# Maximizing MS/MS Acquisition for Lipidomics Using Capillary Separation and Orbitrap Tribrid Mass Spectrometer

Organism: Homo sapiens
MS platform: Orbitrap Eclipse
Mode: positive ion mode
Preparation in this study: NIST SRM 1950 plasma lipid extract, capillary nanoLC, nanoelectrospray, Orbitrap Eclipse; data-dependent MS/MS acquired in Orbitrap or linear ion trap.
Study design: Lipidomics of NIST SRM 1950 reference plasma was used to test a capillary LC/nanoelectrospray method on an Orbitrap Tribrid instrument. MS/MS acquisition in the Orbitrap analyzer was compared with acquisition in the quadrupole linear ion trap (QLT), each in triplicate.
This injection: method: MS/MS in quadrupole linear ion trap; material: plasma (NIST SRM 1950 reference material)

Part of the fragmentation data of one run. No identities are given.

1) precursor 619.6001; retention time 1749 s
[67.046,56],[68.987,123],[70.993,66],[80.981,196],[83.097,128],[95.083,253],[97.116,129],[109.115,151],[121.152,98],[123.157,111],[135.140,67],[149.016,115],[177.086,70],[190.968,61],[221.205,83],[237.112,72],[247.070,67],[257.132,68],[261.192,107],[265.183,79],[271.164,125],[289.191,256],[313.317,448],[335.375,61],[337.294,245],[339.277,127],[341.290,125],[363.333,306],[411.715,111],[453.399,57],[495.826,86],[510.871,145],[527.523,352],[545.393,199],[601.512,831],[619.609,1000]

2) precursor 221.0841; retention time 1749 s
[54.946,24],[56.910,36],[62.895,13],[66.928,16],[68.999,27],[71.028,21],[73.007,248],[73.984,35],[75.009,85],[81.045,24],[82.995,35],[89.039,34],[91.079,223],[93.071,145],[94.942,22],[97.108,30],[99.054,26],[105.074,24],[107.141,50],[110.983,23],[121.093,48],[123.025,33],[135.152,21],[139.031,44],[144.936,13],[148.931,1000],[163.128,24],[165.083,15],[167.058,31],[176.959,61],[181.063,26],[195.028,42],[205.243,32],[207.032,16],[208.981,117],[210.901,14]

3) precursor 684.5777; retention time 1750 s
[66.947,57],[72.985,23],[81.112,47],[83.043,31],[85.090,35],[86.069,23],[95.083,50],[95.966,20],[109.094,33],[111.076,24],[121.132,33],[123.072,41],[155.109,18],[184.000,76],[225.075,45],[241.064,25],[272.245,26],[299.021,27],[359.135,50],[359.887,59],[411.150,22],[411.504,57],[412.364,101],[412.777,27],[425.376,133],[426.317,130],[426.742,29],[439.053,25],[439.434,21],[440.521,20],[537.495,69],[538.546,419],[552.606,24],[570.577,1000],[614.330,23],[667.577,26]

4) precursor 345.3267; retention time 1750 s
[54.901,408],[56.907,1000],[57.934,174],[67.015,301],[69.014,725],[71.005,308],[71.956,204],[73.007,205],[79.019,290],[84.999,215],[89.081,191],[93.030,252],[95.056,723],[96.028,297],[97.090,601],[99.060,429],[107.081,492],[109.141,370],[110.019,200],[111.135,259],[112.095,188],[121.093,776],[123.068,301],[137.013,198],[149.043,276],[163.035,420],[164.212,165],[189.170,225],[201.075,311],[226.827,166],[239.083,165],[271.269,244],[283.197,303],[289.161,435],[299.349,195],[327.080,184]

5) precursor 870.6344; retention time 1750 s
[82.971,10],[86.082,163],[109.004,14],[146.853,140],[184.078,137],[506.269,12],[665.602,105],[666.086,16],[687.619,623],[688.209,17],[785.645,11],[811.650,1000],[812.440,21],[870.636,226]

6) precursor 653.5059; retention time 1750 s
[67.096,16],[69.077,52],[82.995,48],[85.091,25],[95.049,39],[117.008,15],[117.907,16],[119.081,40],[123.141,15],[130.894,24],[184.021,16],[195.077,16],[213.109,17],[303.172,15],[327.139,17],[337.191,15],[383.864,16],[415.190,19],[427.714,21],[443.251,17],[447.334,26],[469.820,44],[471.232,34],[473.277,21],[484.757,23],[485.225,118],[509.566,22],[511.847,33],[526.923,22],[527.823,15],[541.407,1000],[553.802,29],[580.459,20],[597.419,938],[598.195,47],[635.553,65]

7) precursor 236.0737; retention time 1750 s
[44.921,30],[55.931,101],[57.004,314],[58.017,133],[58.952,41],[71.047,21],[77.042,93],[89.125,15],[95.041,477],[96.935,22],[99.060,21],[102.028,50],[105.022,89],[107.093,51],[115.111,21],[116.908,25],[121.059,26],[123.026,31],[133.048,90],[134.122,19],[135.054,67],[140.982,523],[147.060,23],[149.864,14],[159.108,41],[162.907,27],[171.023,27],[175.086,14],[176.140,25],[179.063,119],[180.063,291],[191.926,27],[193.972,19],[207.985,14],[218.142,41],[219.000,1000]

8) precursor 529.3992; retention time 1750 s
[60.027,21],[66.976,22],[83.905,13],[86.056,36],[87.029,12],[97.002,16],[102.125,55],[104.080,687],[123.000,45],[147.130,16],[150.956,13],[184.003,1000],[185.028,254],[201.966,32],[236.061,16],[243.228,21],[245.030,12],[257.070,12],[264.177,82],[284.769,42],[331.215,16],[341.294,12],[347.175,29],[366.926,13],[369.232,62],[383.124,15],[384.867,23],[418.158,21],[453.250,35],[467.321,17],[473.933,26],[490.744,13],[495.784,20],[512.082,13],[512.470,211],[513.397,19]

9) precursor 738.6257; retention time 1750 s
[86.039,45],[125.011,18],[184.083,1000],[185.070,149],[224.251,16],[236.193,141],[237.148,92],[252.296,13],[255.128,11],[264.257,125],[265.249,68],[282.347,11],[556.664,12],[559.636,23],[561.603,19],[577.596,20]

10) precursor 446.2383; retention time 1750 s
[57.964,36],[70.995,39],[73.017,151],[74.062,50],[91.027,95],[92.090,29],[99.068,1000],[118.991,39],[149.051,83],[150.067,57],[167.019,76],[168.027,52],[184.866,29],[185.209,41],[186.155,71],[202.040,32],[203.132,156],[204.140,149],[205.127,83],[208.931,44],[222.098,54],[223.118,31],[225.150,32],[240.215,35],[269.147,63],[277.005,36],[278.168,38],[285.104,28],[313.282,32],[342.040,85],[343.995,33],[357.145,41],[358.974,116],[359.366,45],[359.965,483],[430.069,35]

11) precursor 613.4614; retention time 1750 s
[67.017,22],[69.010,58],[71.088,73],[95.052,79],[97.076,55],[107.082,26],[121.147,44],[135.154,54],[149.131,19],[163.203,25],[165.066,32],[173.207,16],[264.325,20],[277.123,301],[280.186,23],[284.956,15],[300.319,20],[307.223,52],[313.274,28],[314.294,18],[332.743,65],[333.120,1000],[333.707,18],[336.281,45],[357.041,21],[357.944,19],[358.307,30],[388.369,17],[389.272,742],[392.266,43],[444.398,27],[445.261,185],[445.858,30],[501.217,51],[557.384,53],[578.418,20]

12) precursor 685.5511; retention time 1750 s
[66.986,36],[71.100,22],[81.093,43],[83.086,45],[91.057,17],[95.074,75],[98.072,30],[109.069,34],[110.983,18],[125.034,18],[154.972,50],[183.950,108],[225.141,59],[238.965,27],[284.754,20],[354.994,19],[356.009,55],[358.968,35],[359.957,47],[379.217,18],[384.991,17],[411.367,153],[412.309,139],[425.346,137],[426.022,37],[426.490,173],[429.023,23],[430.096,28],[485.114,25],[504.348,18],[537.488,50],[538.547,292],[538.900,35],[570.562,1000],[586.358,24],[657.353,17]

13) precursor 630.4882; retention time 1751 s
[71.079,32],[73.033,20],[81.014,27],[83.041,51],[93.039,21],[95.046,85],[97.092,32],[125.059,21],[149.026,24],[250.216,33],[251.258,29],[262.199,158],[263.265,243],[264.268,245],[277.070,124],[280.141,42],[281.237,68],[333.093,803],[336.281,48],[337.158,43],[341.333,32],[356.109,26],[389.223,1000],[389.827,52],[392.103,57],[392.472,21],[443.852,25],[444.760,23],[445.234,674],[445.785,20],[501.156,78],[501.559,164],[548.655,27],[574.483,54],[612.147,21],[612.665,132]

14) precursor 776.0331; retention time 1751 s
[146.903,210],[167.061,167],[184.160,844],[221.107,343],[227.208,478],[239.000,186],[241.062,203],[298.884,467],[299.290,226],[371.062,297],[386.442,255],[386.833,151],[387.269,181],[401.810,295],[427.820,137],[428.947,557],[442.704,134],[443.914,476],[470.932,1000],[485.799,165],[510.716,136],[512.732,244],[513.081,332],[516.722,589],[527.689,198],[543.780,157],[544.876,525],[554.986,213],[580.879,677],[593.692,203],[594.287,133],[595.613,227],[607.909,316],[717.808,223],[718.209,480],[761.390,207]

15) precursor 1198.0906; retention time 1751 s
[184.236,22],[259.237,29],[319.333,25],[330.066,27],[401.952,23],[416.002,28],[479.248,44],[550.242,23],[551.935,30],[578.583,22],[589.923,54],[607.847,119],[609.596,1000],[609.968,72],[610.569,524],[610.985,11],[627.491,27],[650.739,33],[692.529,37],[746.942,55],[778.730,39],[781.027,36],[834.073,31],[887.652,63],[1029.999,45],[1069.895,35]

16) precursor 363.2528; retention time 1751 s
[54.908,49],[56.980,568],[66.992,143],[68.988,50],[71.005,67],[81.027,153],[83.069,57],[84.075,45],[85.038,95],[89.064,58],[93.066,78],[95.074,256],[102.007,46],[107.088,46],[109.139,73],[121.111,50],[123.077,125],[133.129,59],[135.101,92],[137.045,44],[145.160,50],[149.047,1000],[163.086,37],[165.188,39],[167.007,35],[173.034,41],[191.216,85],[193.245,51],[202.165,91],[221.169,45],[226.977,62],[250.942,364],[271.152,37],[307.168,195],[317.130,40],[345.114,91]

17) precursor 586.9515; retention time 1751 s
[67.082,43],[69.083,83],[71.076,73],[81.035,75],[82.116,28],[83.045,53],[85.076,64],[89.050,27],[95.098,118],[97.009,31],[108.919,52],[111.131,45],[125.010,42],[135.063,53],[225.223,106],[243.260,78],[272.208,234],[285.177,35],[299.302,1000],[327.700,28],[346.310,786],[356.180,33],[356.868,345],[371.690,359],[382.789,54],[398.859,336],[413.666,85],[414.027,48],[430.788,65],[439.955,53],[440.939,253],[455.947,125],[481.962,32],[482.910,43],[504.867,28],[570.585,569]

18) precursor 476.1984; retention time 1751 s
[88.051,215],[97.107,354],[142.022,868],[149.049,610],[151.130,242],[166.994,421],[168.026,409],[169.102,237],[221.179,212],[222.175,540],[222.975,429],[223.999,422],[225.126,526],[226.108,615],[227.053,549],[227.944,429],[239.165,492],[240.173,414],[241.052,536],[242.030,723],[283.121,248],[296.119,561],[297.174,343],[297.908,1000],[300.124,628],[300.738,220],[301.112,340],[301.839,486],[370.119,412],[370.957,201],[371.306,224],[372.100,906],[384.738,252],[423.169,298],[445.768,259],[461.313,336]

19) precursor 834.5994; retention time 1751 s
[86.107,80],[125.006,19],[146.998,46],[184.089,1000],[184.986,14],[629.598,25],[650.585,38],[651.657,365],[775.593,166],[776.198,13]

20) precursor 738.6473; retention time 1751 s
[86.083,34],[125.022,13],[184.063,1000],[236.227,185],[252.245,25],[254.225,17],[264.283,270],[282.271,21],[558.726,36],[560.648,28],[576.608,28]

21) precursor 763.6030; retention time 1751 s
[125.029,18],[184.112,1000],[185.072,255],[186.067,113],[187.041,17],[286.297,18],[763.602,75]

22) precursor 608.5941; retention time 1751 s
[67.070,17],[69.093,24],[71.019,30],[81.091,44],[83.093,39],[85.073,19],[95.008,55],[96.033,26],[97.111,26],[109.115,21],[123.112,20],[184.093,27],[225.137,26],[226.250,31],[227.160,21],[255.206,16],[273.310,41],[299.236,209],[300.240,446],[301.284,419],[302.241,165],[311.281,19],[313.344,18],[337.264,20],[346.419,101],[348.324,428],[349.341,301],[384.144,28],[439.207,69],[440.250,106],[495.308,122],[496.304,444],[552.384,211],[571.655,57],[572.549,60],[573.582,1000]

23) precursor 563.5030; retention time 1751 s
[66.998,315],[68.937,629],[70.960,476],[79.047,77],[81.021,530],[83.051,668],[93.006,167],[95.053,1000],[97.067,410],[98.880,59],[107.066,85],[109.133,600],[111.048,276],[121.075,376],[125.035,55],[135.055,249],[137.125,268],[149.008,129],[151.112,204],[153.124,45],[163.201,76],[181.184,45],[196.942,47],[219.116,53],[225.189,265],[233.283,45],[237.196,48],[239.205,112],[247.210,79],[251.231,193],[265.237,297],[393.151,83],[394.998,50],[507.350,167],[507.896,64],[527.230,51]

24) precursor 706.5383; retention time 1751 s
[86.071,36],[124.974,17],[184.053,1000],[185.003,141],[186.092,54],[567.753,11],[646.576,12]

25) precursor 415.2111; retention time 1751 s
[57.015,14],[70.928,24],[72.971,35],[74.066,13],[91.061,64],[91.950,14],[95.082,22],[99.012,19],[101.087,14],[110.940,14],[119.119,1000],[120.079,579],[129.131,22],[135.057,33],[136.066,10],[147.045,19],[151.100,33],[151.988,17],[202.223,36],[216.162,42],[312.961,17],[344.747,11],[345.171,22],[345.907,104],[356.185,12],[363.734,14],[399.161,11]

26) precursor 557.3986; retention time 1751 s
[109.049,15],[164.975,19],[237.125,10],[277.070,663],[280.198,16],[281.288,18],[314.157,13],[333.131,1000],[336.117,23],[388.747,15],[389.201,456],[392.361,34],[400.149,14],[444.398,12],[445.191,110],[501.491,34],[539.228,13]

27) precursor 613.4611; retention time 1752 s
[66.981,43],[70.980,144],[81.096,79],[85.097,108],[89.018,109],[111.007,54],[133.067,172],[135.149,47],[164.980,60],[249.141,43],[277.037,469],[278.045,294],[308.321,46],[333.183,816],[333.816,49],[334.218,1000],[337.193,52],[354.680,50],[355.110,46],[382.794,61],[389.049,349],[389.478,247],[390.223,747],[392.326,77],[395.376,79],[415.264,70],[424.913,93],[439.663,39],[445.300,149],[446.284,362],[466.818,47],[502.241,103],[508.748,66],[511.731,54],[558.334,48],[596.645,44]

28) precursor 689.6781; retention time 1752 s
[85.022,125],[86.071,24],[95.031,27],[102.084,1000],[109.030,17],[125.065,13],[184.035,602],[185.105,80],[299.258,11],[313.371,50],[328.043,19],[347.197,11],[369.289,11],[378.070,20],[418.138,13],[423.085,12],[464.313,12],[465.732,14],[479.984,24],[497.182,21],[522.339,12],[539.762,13],[548.966,28],[549.447,31],[570.374,11],[575.566,30],[580.897,10],[602.792,11],[644.519,21]

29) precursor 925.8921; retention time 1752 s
[81.111,66],[82.996,85],[97.021,230],[98.091,61],[121.040,76],[123.151,48],[125.041,69],[128.146,79],[137.016,45],[147.048,77],[148.952,48],[155.994,131],[170.078,39],[181.211,44],[183.183,43],[184.001,240],[206.960,51],[282.318,44],[299.180,117],[303.082,46],[338.009,115],[338.347,1000],[338.838,178],[346.382,172],[361.185,62],[479.984,44],[560.004,55],[566.043,91],[570.593,255],[577.137,42],[650.515,43],[683.719,59],[741.628,124],[742.622,61],[812.738,49],[866.702,78]

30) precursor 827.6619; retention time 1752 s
[87.063,16],[104.109,13],[124.983,17],[184.061,1000],[185.070,339],[186.042,172],[187.075,20],[644.481,13]

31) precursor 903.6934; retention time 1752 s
[86.115,71],[87.035,11],[104.092,17],[124.950,31],[184.079,1000],[185.061,312],[185.996,146],[186.999,22]

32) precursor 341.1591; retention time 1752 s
[55.013,150],[56.965,173],[57.983,57],[69.019,104],[71.017,159],[73.034,992],[74.960,50],[81.063,87],[83.010,78],[90.989,1000],[93.063,34],[95.056,211],[97.045,102],[99.069,660],[101.072,34],[109.146,90],[110.916,43],[121.117,34],[123.025,81],[135.008,31],[137.170,36],[141.083,39],[145.019,59],[147.018,52],[149.136,33],[152.975,41],[163.085,51],[173.061,39],[177.218,44],[225.235,34],[247.084,47],[253.125,37],[281.044,43],[285.054,62],[323.382,86],[325.051,331]

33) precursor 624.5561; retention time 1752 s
[73.018,84],[81.050,33],[83.050,28],[85.005,22],[91.069,74],[95.115,40],[109.091,35],[148.951,250],[151.072,24],[165.101,26],[167.013,221],[221.099,678],[223.039,45],[225.082,718],[227.005,114],[238.302,62],[239.006,1000],[241.232,31],[263.221,24],[266.268,42],[281.104,113],[284.108,24],[294.713,44],[295.119,522],[299.112,577],[313.146,138],[325.340,40],[327.308,215],[337.225,116],[339.227,59],[354.993,85],[359.089,54],[369.139,269],[589.596,336],[606.544,61],[607.071,50]

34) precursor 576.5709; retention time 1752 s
[67.034,22],[68.965,27],[71.036,25],[81.081,41],[82.051,18],[83.020,30],[93.123,11],[95.111,59],[96.060,20],[109.032,36],[121.099,24],[134.974,23],[137.078,12],[224.249,42],[236.247,360],[252.222,92],[254.189,72],[264.250,1000],[265.026,23],[282.269,184],[312.367,33],[340.397,14],[386.748,11],[546.594,25],[558.624,72]

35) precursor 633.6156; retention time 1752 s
[81.076,186],[83.087,303],[85.063,198],[97.054,177],[134.977,215],[184.019,303],[202.196,279],[279.272,202],[280.270,297],[283.206,614],[284.244,285],[284.916,182],[335.143,363],[336.133,249],[338.195,220],[340.169,192],[355.803,250],[383.984,334],[384.699,222],[398.795,452],[400.039,184],[425.908,245],[426.410,248],[440.751,232],[467.790,1000],[468.711,326],[482.739,605],[483.180,202],[485.332,191],[503.922,160],[509.887,434],[521.265,207],[524.971,836],[526.849,189],[533.491,170],[551.954,540]

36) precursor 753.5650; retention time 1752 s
[86.074,34],[125.013,19],[184.021,1000],[185.028,291],[186.015,131],[363.317,20],[364.268,38],[392.373,17],[393.361,10],[570.616,93]

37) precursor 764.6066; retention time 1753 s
[81.064,18],[85.075,10],[86.103,58],[95.066,16],[102.061,155],[120.995,23],[125.083,12],[146.918,16],[184.145,1000],[185.079,278],[186.030,199],[186.989,35],[195.049,20],[236.222,21],[250.116,12],[262.298,34],[264.257,50],[286.202,13],[287.312,25],[328.284,12],[387.223,11],[465.198,10],[493.367,32],[495.164,12],[575.236,11],[575.586,12],[584.592,13],[607.274,13],[623.597,118],[624.210,14],[705.429,26]

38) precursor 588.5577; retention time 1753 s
[67.061,55],[68.997,108],[71.039,154],[72.105,51],[81.111,177],[82.052,60],[83.059,124],[85.111,125],[86.087,89],[95.101,157],[96.072,76],[97.006,71],[98.053,50],[109.109,89],[110.017,42],[111.119,78],[121.085,65],[123.138,52],[124.152,66],[225.122,120],[226.207,107],[243.285,65],[254.210,66],[272.224,101],[273.171,92],[274.287,73],[299.273,534],[300.199,771],[300.670,42],[301.293,651],[346.295,371],[347.305,812],[347.945,52],[348.357,604],[571.636,87],[572.591,1000]

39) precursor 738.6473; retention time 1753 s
[80.993,14],[86.094,47],[87.017,19],[109.012,12],[124.926,19],[184.097,1000],[185.038,269],[186.033,90],[237.265,66],[238.229,12],[252.224,28],[254.189,12],[264.277,195],[266.286,69],[282.211,21],[283.263,11],[313.324,77],[314.313,12],[361.234,11],[548.694,11],[557.481,14],[560.469,24],[560.799,11],[562.574,44],[577.454,12],[599.546,130],[628.415,12],[681.568,21]

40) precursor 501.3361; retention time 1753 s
[56.943,649],[58.947,11],[74.021,261],[74.985,59],[101.938,14],[123.007,49],[132.974,13],[137.114,20],[146.925,12],[148.986,14],[159.084,74],[165.163,27],[183.088,12],[184.179,13],[184.970,19],[186.013,13],[189.149,18],[201.086,11],[203.182,73],[265.051,25],[277.114,941],[277.736,16],[280.134,27],[333.181,1000],[333.820,15],[336.207,47],[361.907,21],[381.304,127],[389.124,376],[392.229,17],[430.348,11],[444.191,14],[445.270,100],[448.233,21],[465.107,16],[483.504,39]
